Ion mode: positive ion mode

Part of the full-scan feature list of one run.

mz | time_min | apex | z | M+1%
691.463 | 7.35 | 2.5e3 | 1 | 62
311.256 | 7.36 | 3.1e3 | - | -
437.195 | 7.36 | 3.9e3 | - | -
702.538 | 7.36 | 2.9e3 | - | -
516.389 | 7.36 | 2.5e3 | - | -
305.158 | 7.37 | 2.4e3 | - | -
344.262 | 7.37 | 9.5e3 | 1 | 22
642.478 | 7.37 | 8.8e3 | 1 | 34
399.770 | 7.37 | 8.8e3 | 2 | 46
326.305 | 7.37 | 3.5e3 | - | -
647.436 | 7.37 | 3.3e3 | 1 | 58
273.917 | 7.37 | 2.7e3 | - | -
201.975 | 7.38 | 2.9e3 | - | -
218.151 | 7.38 | 2.6e3 | - | -
184.985 | 7.38 | 9.8e3 | 1 | 9
337.104 | 7.38 | 3.7e3 | 1 | 20
538.343 | 7.38 | 3.2e3 | - | -
504.344 | 7.39 | 3.0e3 | - | -
372.268 | 7.39 | 2.3e3 | - | -
658.509 | 7.39 | 2.3e3 | 1 | 42
598.453 | 7.39 | 7.4e3 | 1 | 30
145.954 | 7.39 | 2.9e3 | - | -
603.408 | 7.40 | 3.8e3 | - | -
478.327 | 7.40 | 6.0e3 | 1 | 27
225.911 | 7.40 | 5.5e3 | - | -
425.215 | 7.40 | 2.3e3 | - | -
461.284 | 7.40 | 2.2e3 | - | -
735.418 | 7.41 | 1.4e4 | 1 | 36
217.104 | 7.41 | 6.4e3 | - | -
359.240 | 7.41 | 2.7e3 | 1 | 24
614.484 | 7.41 | 2.1e3 | 1 | 52
496.340 | 7.41 | 5.1e3 | - | -
751.397 | 7.41 | 2.6e3 | 1 | 49
554.428 | 7.42 | 4.2e3 | 1 | 30
305.159 | 7.42 | 2.2e3 | - | -
492.345 | 7.42 | 1.7e4 | - | -
559.383 | 7.42 | 4.2e3 | - | -
413.266 | 7.43 | 5.6e3 | - | -
538.387 | 7.43 | 7.3e3 | - | -
560.378 | 7.43 | 3.5e3 | - | -
